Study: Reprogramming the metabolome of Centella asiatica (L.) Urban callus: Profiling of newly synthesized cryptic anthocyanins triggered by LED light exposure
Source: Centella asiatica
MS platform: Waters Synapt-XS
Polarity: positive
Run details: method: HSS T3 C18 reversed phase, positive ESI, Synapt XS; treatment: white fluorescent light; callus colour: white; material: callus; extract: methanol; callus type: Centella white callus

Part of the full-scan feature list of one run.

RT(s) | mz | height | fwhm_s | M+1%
463 | 223.129 | 2.4e2 | 3 | -
463 | 532.196 | 2.2e2 | 3 | -
464 | 181.066 | 3.5e2 | 5 | -
464 | 401.142 | 5.9e2 | 5 | -
464 | 535.158 | 3.0e2 | 1 | -
464 | 463.173 | 5.9e2 | 2 | -
464 | 238.176 | 5.0e2 | 3 | -
464 | 441.144 | 3.4e2 | 3 | -
464 | 464.183 | 2.2e2 | 2 | -
464 | 418.172 | 2.1e2 | 4 | -
465 | 224.148 | 3.3e2 | 13 | -
465 | 200.004 | 2.8e2 | 3 | -
465 | 191.011 | 2.3e2 | 11 | -
465 | 187.144 | 2.2e2 | 3 | -
465 | 217.174 | 2.2e2 | 1 | -
465 | 364.108 | 2.2e2 | 3 | -
465 | 193.102 | 3.9e2 | 3 | -
465 | 312.132 | 2.9e2 | 3 | -
465 | 364.300 | 2.3e2 | 2 | -
466 | 305.182 | 4.8e2 | 3 | -
466 | 300.228 | 5.5e2 | 3 | 26
466 | 283.199 | 4.5e2 | 3 | -
466 | 225.145 | 3.2e2 | 4 | -
466 | 311.104 | 2.5e2 | 3 | -
466 | 331.130 | 7.9e2 | 3 | 16
466 | 434.158 | 6.3e2 | 5 | -
466 | 392.254 | 4.0e2 | 2 | -
466 | 344.212 | 3.5e2 | 4 | -
466 | 423.128 | 3.5e2 | 4 | -
466 | 280.122 | 2.9e2 | 6 | -
466 | 784.251 | 2.2e2 | 2 | -
467 | 190.108 | 3.4e2 | 1 | -
467 | 441.146 | 3.1e2 | 2 | -
467 | 354.314 | 2.1e2 | 3 | -
467 | 443.121 | 3.7e2 | 3 | 43
467 | 249.081 | 2.5e2 | 3 | -
467 | 368.187 | 2.2e2 | 2 | -
467 | 271.082 | 2.2e2 | 4 | -
468 | 195.046 | 4.5e2 | 3 | -
468 | 257.118 | 3.3e2 | 3 | -
468 | 230.177 | 3.0e2 | 3 | -
468 | 231.071 | 4.4e2 | 3 | -
468 | 377.146 | 2.2e2 | 3 | -
469 | 247.188 | 7.0e2 | 3 | -
469 | 384.221 | 3.9e2 | 3 | 23
469 | 463.175 | 3.1e2 | 3 | -
469 | 517.254 | 2.4e2 | 3 | -
469 | 274.200 | 6.4e2 | 2 | -
469 | 289.075 | 3.6e2 | 3 | -
469 | 467.271 | 2.7e2 | 3 | -
469 | 457.154 | 4.1e2 | 2 | -
469 | 211.165 | 2.7e2 | 2 | -
469 | 479.305 | 2.2e2 | 1 | -
469 | 344.207 | 2.2e2 | 2 | -
469 | 378.121 | 2.6e2 | 3 | -
469 | 465.176 | 2.5e2 | 2 | 30
469 | 375.122 | 2.7e2 | 3 | -
470 | 507.212 | 5.4e2 | 2 | -
470 | 357.110 | 2.6e2 | 3 | -
470 | 503.258 | 2.2e2 | 3 | 35
470 | 334.169 | 6.0e2 | 4 | -
470 | 181.065 | 2.4e2 | 3 | -
471 | 428.252 | 4.4e2 | 3 | 23
471 | 784.234 | 3.1e2 | 9 | -
471 | 499.190 | 2.3e2 | 3 | -
471 | 224.148 | 2.9e2 | 5 | -
471 | 672.186 | 2.8e2 | 3 | 29
471 | 245.208 | 7.4e2 | 2 | -
472 | 238.176 | 7.2e2 | 3 | -
472 | 427.195 | 7.6e2 | 3 | 32
472 | 287.079 | 3.4e2 | 4 | -
472 | 330.142 | 2.4e2 | 1 | -
472 | 517.262 | 2.2e2 | 2 | 51
472 | 715.210 | 3.7e2 | 7 | -
472 | 171.165 | 2.8e2 | 27 | -
472 | 672.203 | 2.4e2 | 2 | -
472 | 525.260 | 5.9e2 | 2 | 41
472 | 447.179 | 5.1e2 | 3 | 33
472 | 439.208 | 3.3e2 | 3 | -
472 | 715.222 | 3.1e2 | 4 | -
472 | 784.248 | 2.9e2 | 5 | -
472 | 354.314 | 2.2e2 | 6 | -
472 | 526.251 | 2.1e2 | 3 | -
473 | 783.233 | 7.9e2 | 9 | -
473 | 227.105 | 5.0e2 | 2 | -
473 | 638.200 | 4.6e2 | 2 | -
473 | 244.155 | 3.4e2 | 3 | -
473 | 525.266 | 6.5e2 | 2 | 37
473 | 225.143 | 3.9e2 | 3 | -
473 | 638.217 | 3.9e2 | 4 | 39
473 | 225.147 | 2.7e2 | 3 | -
474 | 423.130 | 6.9e2 | 3 | -
474 | 441.143 | 5.8e2 | 3 | 24
474 | 405.210 | 3.0e2 | 3 | -
474 | 224.147 | 2.8e2 | 2 | -
475 | 398.147 | 3.0e2 | 3 | -
475 | 280.119 | 2.1e2 | 5 | -
475 | 194.135 | 2.1e2 | 8 | -
475 | 328.213 | 3.2e2 | 7 | -
475 | 445.204 | 2.3e2 | 3 | -
